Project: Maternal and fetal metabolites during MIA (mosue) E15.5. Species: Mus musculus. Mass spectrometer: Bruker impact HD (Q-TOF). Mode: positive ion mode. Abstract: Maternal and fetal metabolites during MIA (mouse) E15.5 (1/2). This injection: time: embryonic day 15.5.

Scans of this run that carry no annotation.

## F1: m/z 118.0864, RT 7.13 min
ProductMz I(rel)
116.971 224
117.989 137
118.055 87
118.086 999

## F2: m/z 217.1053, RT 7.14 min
ProductMz I(rel)
90.980 89
135.921 67
141.003 73
177.025 70
194.971 127
213.000 63
217.103 999

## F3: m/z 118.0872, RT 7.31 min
ProductMz I(rel)
76.916 42
118.087 999

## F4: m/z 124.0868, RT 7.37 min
ProductMz I(rel)
99.948 46
124.087 999

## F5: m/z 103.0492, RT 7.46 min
ProductMz I(rel)
79.016 242
87.995 49
88.024 999
88.057 47
89.872 64
97.028 223
103.050 87

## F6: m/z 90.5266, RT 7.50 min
ProductMz I(rel)
79.022 355
87.004 122
88.004 130
88.023 999

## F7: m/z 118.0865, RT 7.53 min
ProductMz I(rel)
94.945 64
118.086 999

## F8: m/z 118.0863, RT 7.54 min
ProductMz I(rel)
94.946 69
118.086 999

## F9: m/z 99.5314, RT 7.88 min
ProductMz I(rel)
79.020 83
87.004 129
88.004 181
88.025 165
89.999 62
96.008 137
97.010 999
97.027 183
98.007 72

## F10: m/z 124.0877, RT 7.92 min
ProductMz I(rel)
83.059 32
88.025 46
107.057 43
113.968 38
124.087 999

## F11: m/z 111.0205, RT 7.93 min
ProductMz I(rel)
87.003 500
88.004 645
88.023 196
96.011 221
97.010 999
98.008 398
99.014 468
100.010 424
106.014 329
109.019 392

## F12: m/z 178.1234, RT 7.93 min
ProductMz I(rel)
119.045 198
128.952 70
133.107 62
134.098 103
138.107 124
150.134 128
178.124 999

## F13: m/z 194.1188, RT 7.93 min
ProductMz I(rel)
107.966 84
135.044 307
135.092 66
151.097 84
152.977 66
154.967 59
167.023 94
170.945 63
174.965 80
194.120 999

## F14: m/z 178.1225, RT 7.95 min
ProductMz I(rel)
80.940 76
101.074 94
120.051 121
153.195 87
153.938 69
167.023 80
178.124 999

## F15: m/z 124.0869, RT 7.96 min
ProductMz I(rel)
96.080 39
115.963 37
120.959 54
122.015 57
124.088 999

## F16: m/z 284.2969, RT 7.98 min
ProductMz I(rel)
102.089 68
109.100 103
167.920 71
172.153 158
218.875 74
246.957 64
262.892 81
265.252 90
281.053 103
284.295 999

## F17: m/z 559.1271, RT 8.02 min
ProductMz I(rel)
101.072 94
215.011 100
218.881 121
282.050 151
306.774 85
368.140 73
374.094 94
419.183 91
494.793 121
559.126 999

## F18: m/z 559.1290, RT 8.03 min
ProductMz I(rel)
157.081 100
224.900 87
278.052 94
334.095 110
373.111 124
421.211 94
496.826 104
510.305 144
521.867 94
559.126 999

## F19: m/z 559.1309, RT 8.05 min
ProductMz I(rel)
265.115 85
348.127 70
362.805 70
364.909 97
479.908 68
480.130 73
521.385 66
535.766 78
538.267 61
559.130 999

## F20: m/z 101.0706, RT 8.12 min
ProductMz I(rel)
79.999 68
88.008 66
88.026 209
97.027 55
98.011 141
101.072 999

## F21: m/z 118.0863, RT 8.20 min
ProductMz I(rel)
107.020 88
118.086 999

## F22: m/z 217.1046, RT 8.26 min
ProductMz I(rel)
80.948 79
85.100 125
131.001 104
133.915 96
135.927 117
151.938 83
169.997 117
175.916 117
194.004 100
217.107 999

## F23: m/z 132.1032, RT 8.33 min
ProductMz I(rel)
79.996 215
86.096 181
97.008 96
98.018 169
100.012 181
109.018 147
111.021 999
115.964 288
120.028 553
132.103 598

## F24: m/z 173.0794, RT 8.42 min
ProductMz I(rel)
119.031 50
130.061 159
131.930 49
133.929 180
148.810 46
148.988 43
151.940 59
163.958 56
171.109 48
173.078 999

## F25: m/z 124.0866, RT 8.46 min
ProductMz I(rel)
90.019 61
100.031 44
101.949 40
113.967 33
116.973 29
124.088 999

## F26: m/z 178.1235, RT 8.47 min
ProductMz I(rel)
119.048 290
135.054 128
135.925 194
171.946 48
178.124 999

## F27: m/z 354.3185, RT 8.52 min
ProductMz I(rel)
101.041 172
238.069 244
257.086 133
288.915 115
313.295 241
331.301 654
332.243 172
332.311 244
351.312 115
354.314 999

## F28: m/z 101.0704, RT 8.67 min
ProductMz I(rel)
88.025 62
101.072 999

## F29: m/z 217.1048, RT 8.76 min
ProductMz I(rel)
80.946 87
134.932 84
153.939 68
160.035 62
166.009 106
174.001 84
176.948 65
177.083 62
200.121 106
217.104 999

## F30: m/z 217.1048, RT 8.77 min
ProductMz I(rel)
159.078 97
174.961 68
176.944 79
178.990 154
192.968 79
194.988 54
204.054 86
217.106 999

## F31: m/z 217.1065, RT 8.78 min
ProductMz I(rel)
90.978 45
133.931 83
153.930 75
169.951 54
174.106 51
177.100 69
194.987 78
212.996 75
217.106 999

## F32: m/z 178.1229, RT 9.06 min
ProductMz I(rel)
119.050 84
178.124 999

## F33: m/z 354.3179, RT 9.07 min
ProductMz I(rel)
75.028 112
99.066 112
291.866 116
313.292 195
314.113 116
330.831 122
331.300 718
332.307 175
349.317 212
354.319 999

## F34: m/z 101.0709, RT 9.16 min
ProductMz I(rel)
89.003 110
92.002 79
98.004 68
98.985 70
101.072 999

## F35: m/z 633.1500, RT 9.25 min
ProductMz I(rel)
82.946 49
182.091 52
224.066 56
287.967 49
312.125 52
355.736 49
357.084 57
373.099 68
563.565 77
633.151 999

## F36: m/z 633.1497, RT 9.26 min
ProductMz I(rel)
223.061 30
372.104 49
373.096 58
430.742 33
444.138 35
501.810 27
587.031 32
607.648 32
629.919 28
633.152 999

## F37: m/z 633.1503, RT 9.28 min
ProductMz I(rel)
80.947 37
207.973 33
299.047 43
360.028 32
372.063 34
372.099 34
373.100 49
570.290 37
631.410 32
633.151 999

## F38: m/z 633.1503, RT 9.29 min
ProductMz I(rel)
119.879 74
214.958 49
223.053 58
301.052 47
318.850 46
357.065 63
372.119 47
373.098 66
516.663 58
633.152 999

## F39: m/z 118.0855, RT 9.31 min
ProductMz I(rel)
94.943 134
118.086 999

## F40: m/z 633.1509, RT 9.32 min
ProductMz I(rel)
197.070 74
224.068 71
253.880 77
270.841 93
354.813 81
399.894 81
565.820 71
631.226 81
631.436 77
633.142 999

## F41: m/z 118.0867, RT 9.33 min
ProductMz I(rel)
98.950 64
104.939 84
110.975 67
115.965 52
118.088 999

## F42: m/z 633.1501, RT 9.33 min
ProductMz I(rel)
184.892 299
243.090 120
271.039 175
280.309 145
301.219 149
304.277 137
314.865 145
362.761 166
398.731 137
633.145 999

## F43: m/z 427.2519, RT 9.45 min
ProductMz I(rel)
82.947 117
124.997 120
157.102 117
194.995 394
217.002 109
255.057 146
262.070 109
279.090 131
388.773 128
427.249 999

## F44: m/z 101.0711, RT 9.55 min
ProductMz I(rel)
88.024 38
98.006 143
101.072 999

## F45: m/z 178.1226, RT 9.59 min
ProductMz I(rel)
119.050 159
119.083 72
132.054 101
135.935 54
136.072 133
142.981 83
153.936 105
161.097 65
174.990 130
178.125 999

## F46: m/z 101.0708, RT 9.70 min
ProductMz I(rel)
100.511 130
101.071 999
101.107 69

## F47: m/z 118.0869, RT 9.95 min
ProductMz I(rel)
94.944 55
118.086 999

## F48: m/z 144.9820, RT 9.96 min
ProductMz I(rel)
117.963 110
117.982 95
121.908 55
121.967 999
123.971 176
131.959 351
136.978 146
139.981 80
144.984 502

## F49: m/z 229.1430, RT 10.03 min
ProductMz I(rel)
119.973 111
147.944 103
164.964 132
183.972 53
186.975 45
187.989 99
188.978 66
211.098 107
212.234 82
229.140 999

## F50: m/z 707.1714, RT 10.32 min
ProductMz I(rel)
169.079 82
184.074 176
285.797 92
327.810 84
373.098 69
374.734 74
375.061 77
378.764 87
532.944 84
707.164 999

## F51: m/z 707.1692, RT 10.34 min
ProductMz I(rel)
184.071 116
299.059 105
368.790 113
431.095 145
574.745 113
587.643 124
596.642 105
704.562 138
705.468 149
707.173 999

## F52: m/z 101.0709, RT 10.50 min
ProductMz I(rel)
98.007 72
101.071 999

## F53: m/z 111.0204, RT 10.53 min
ProductMz I(rel)
87.006 127
88.004 549
89.001 246
96.994 201
97.010 999
98.007 139
101.011 315
106.015 901
109.019 590
111.020 123

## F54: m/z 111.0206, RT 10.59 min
ProductMz I(rel)
88.005 618
89.003 101
97.010 945
100.016 233
101.008 115
105.934 115
106.015 999
107.009 105
109.015 381
111.022 230

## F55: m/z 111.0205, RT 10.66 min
ProductMz I(rel)
87.005 94
88.004 376
96.009 130
97.009 999
100.011 279
105.965 152
106.017 286
107.018 127
109.019 304
111.023 322

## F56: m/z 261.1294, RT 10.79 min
ProductMz I(rel)
80.947 555
82.945 638
136.087 583
184.888 833
187.025 472
218.125 333
230.879 999
233.983 472
256.891 888

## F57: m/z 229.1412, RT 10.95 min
ProductMz I(rel)
90.977 82
129.970 62
148.085 97
162.907 79
181.970 43
184.889 136
186.988 71
229.142 999

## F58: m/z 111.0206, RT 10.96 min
ProductMz I(rel)
78.999 138
84.995 93
88.006 473
97.009 999
100.014 660
101.009 60
106.009 298
107.014 239
109.019 347
111.020 123

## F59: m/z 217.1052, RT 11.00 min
ProductMz I(rel)
80.946 203
82.946 57
90.977 83
99.045 59
133.933 116
151.939 51
174.942 51
176.960 51
201.826 69
217.106 999

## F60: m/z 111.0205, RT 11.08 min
ProductMz I(rel)
88.005 999
89.004 315
90.999 117
92.000 117
97.010 603
98.011 217
100.012 162
106.015 185
106.084 107
109.019 360

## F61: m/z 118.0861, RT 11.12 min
ProductMz I(rel)
93.953 50
118.088 999

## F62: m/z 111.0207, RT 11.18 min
ProductMz I(rel)
88.004 733
96.011 202
97.009 999
98.006 133
101.006 119
106.016 472
107.017 160
108.942 96
109.019 376
111.018 174

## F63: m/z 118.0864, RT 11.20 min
ProductMz I(rel)
75.055 81
118.085 999

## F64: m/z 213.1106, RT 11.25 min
ProductMz I(rel)
131.075 41
172.089 82
195.132 104
213.112 999

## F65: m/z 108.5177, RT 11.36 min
ProductMz I(rel)
97.010 999
98.947 766

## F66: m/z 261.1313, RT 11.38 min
ProductMz I(rel)
80.949 262
130.967 116
191.092 74
202.106 100
219.127 45
220.867 230
259.173 61
261.132 999

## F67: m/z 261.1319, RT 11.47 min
ProductMz I(rel)
80.948 342
123.117 89
150.100 113
184.895 82
187.075 89
194.008 284
214.069 120
237.944 183
238.880 120
261.129 999

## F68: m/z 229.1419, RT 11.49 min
ProductMz I(rel)
83.050 60
149.073 54
163.972 51
181.978 111
185.108 49
186.977 34
189.118 54
190.101 34
190.889 34
229.140 999

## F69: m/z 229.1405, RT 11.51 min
ProductMz I(rel)
90.975 69
118.968 64
138.990 57
163.962 71
181.983 88
184.883 93
186.977 66
204.960 55
209.986 71
229.141 999

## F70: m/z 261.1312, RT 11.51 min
ProductMz I(rel)
80.947 164
162.069 87
184.888 96
203.093 87
215.112 81
217.130 71
217.157 84
228.892 81
238.879 71
261.132 999

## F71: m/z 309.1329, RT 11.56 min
ProductMz I(rel)
80.946 196
82.945 84
140.906 79
149.960 59
165.919 82
168.035 61
192.140 66
242.848 76
275.186 66
309.133 999

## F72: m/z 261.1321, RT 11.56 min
ProductMz I(rel)
80.947 232
112.999 129
129.070 119
173.060 104
174.994 143
218.118 104
221.173 139
236.895 282
259.157 153
261.132 999

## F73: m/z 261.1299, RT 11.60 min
ProductMz I(rel)
80.950 193
184.889 121
189.092 103
204.113 81
218.143 49
242.853 81
261.132 999

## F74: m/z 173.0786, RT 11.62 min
ProductMz I(rel)
114.067 45
130.060 50
133.074 50
147.087 68
173.079 999

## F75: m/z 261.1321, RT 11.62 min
ProductMz I(rel)
80.948 207
82.943 88
143.059 81
159.068 91
160.085 91
184.894 67
233.895 77
235.143 74
237.896 49
261.133 999

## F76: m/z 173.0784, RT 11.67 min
ProductMz I(rel)
130.057 54
133.931 118
144.077 127
155.053 90
156.068 99
173.078 999

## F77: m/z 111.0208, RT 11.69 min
ProductMz I(rel)
78.995 239
88.006 486
89.002 162
96.916 90
96.937 63
97.010 999
100.010 373
106.017 373
109.019 266
111.023 95

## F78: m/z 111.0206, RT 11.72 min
ProductMz I(rel)
88.005 474
89.005 135
92.047 167
97.010 999
100.013 650
106.016 256
106.976 139
107.015 116
109.017 595

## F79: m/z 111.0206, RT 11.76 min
ProductMz I(rel)
88.004 999
93.047 118
97.009 917
100.011 282
105.140 200
106.017 707
107.015 348
108.995 138
109.018 507
111.022 256

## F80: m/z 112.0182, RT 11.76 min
ProductMz I(rel)
83.999 97
87.986 146
88.006 482
89.002 234
97.009 999
98.007 305
100.010 123
106.015 354
107.014 100
110.015 214

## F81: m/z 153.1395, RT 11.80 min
ProductMz I(rel)
83.058 41
153.141 999

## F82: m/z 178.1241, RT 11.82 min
ProductMz I(rel)
83.061 105
119.054 101
133.997 68
134.102 139
135.924 68
138.097 86
151.095 94
162.049 124
178.123 999

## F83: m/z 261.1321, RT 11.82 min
ProductMz I(rel)
80.948 329
136.081 93
214.869 101
218.169 89
222.076 108
227.057 105
237.903 135
239.993 70
251.926 163
261.134 999

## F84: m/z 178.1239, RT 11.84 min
ProductMz I(rel)
80.948 63
119.049 157
119.084 78
121.074 110
137.109 168
148.096 106
160.066 78
160.123 71
171.948 82
178.123 999

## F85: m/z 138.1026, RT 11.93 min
ProductMz I(rel)
80.946 284
96.941 274
138.107 999

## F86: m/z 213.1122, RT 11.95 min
ProductMz I(rel)
80.948 57
152.008 147
154.113 115
167.043 40
170.192 86
194.945 79
213.113 999

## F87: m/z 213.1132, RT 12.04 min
ProductMz I(rel)
97.062 108
128.083 97
169.947 123
173.101 130
183.958 59
213.112 999

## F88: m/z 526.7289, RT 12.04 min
ProductMz I(rel)
132.981 133
147.004 120
190.901 999
208.914 124
358.817 129
389.799 120
390.852 120
410.771 142
431.770 120
457.003 138

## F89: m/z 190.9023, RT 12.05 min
ProductMz I(rel)
107.062 434
116.976 528
117.157 358
125.070 509
125.979 358
131.059 339
147.909 396
167.961 358
190.904 999

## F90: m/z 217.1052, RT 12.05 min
ProductMz I(rel)
80.906 80
80.948 376
90.976 129
151.927 66
151.941 84
157.080 44
179.975 54
201.080 64
201.120 54
217.105 999

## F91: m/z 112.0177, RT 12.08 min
ProductMz I(rel)
78.998 110
88.005 701
97.011 999
98.007 497
100.014 102
101.012 243
101.991 98
102.957 98
106.015 724
109.020 223

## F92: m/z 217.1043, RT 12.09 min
ProductMz I(rel)
80.948 145
90.976 282
151.941 26
153.902 28
171.943 23
175.075 38
177.093 32
200.023 41
203.970 18
217.106 999

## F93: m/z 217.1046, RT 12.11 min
ProductMz I(rel)
80.947 282
90.977 81
116.964 53
135.924 45
160.090 55
162.903 47
176.950 79
196.039 47
210.088 53
217.106 999

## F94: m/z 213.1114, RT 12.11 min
ProductMz I(rel)
129.051 157
130.089 71
172.079 142
172.190 78
192.150 116
195.147 75
195.167 101
196.115 78
207.939 63
213.113 999

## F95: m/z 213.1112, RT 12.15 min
ProductMz I(rel)
113.061 143
129.102 139
135.055 101
167.044 86
173.098 105
213.113 999

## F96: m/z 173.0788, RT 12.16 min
ProductMz I(rel)
104.956 77
116.959 83
130.061 222
131.053 89
132.065 77
173.077 999

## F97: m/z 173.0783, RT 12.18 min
ProductMz I(rel)
130.062 155
163.983 61
169.954 58
173.078 999

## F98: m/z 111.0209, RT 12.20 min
ProductMz I(rel)
88.005 999
93.000 233
97.006 522
104.950 200
106.015 755
109.022 733

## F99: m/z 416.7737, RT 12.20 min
ProductMz I(rel)
80.949 999
107.968 140
158.964 186
184.889 231
190.908 450
191.022 120
248.857 120
369.124 153
414.283 256
414.375 202

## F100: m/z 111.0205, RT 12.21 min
ProductMz I(rel)
79.002 175
88.004 505
89.001 100
97.009 999
100.014 505
106.014 200
109.022 140
111.022 147
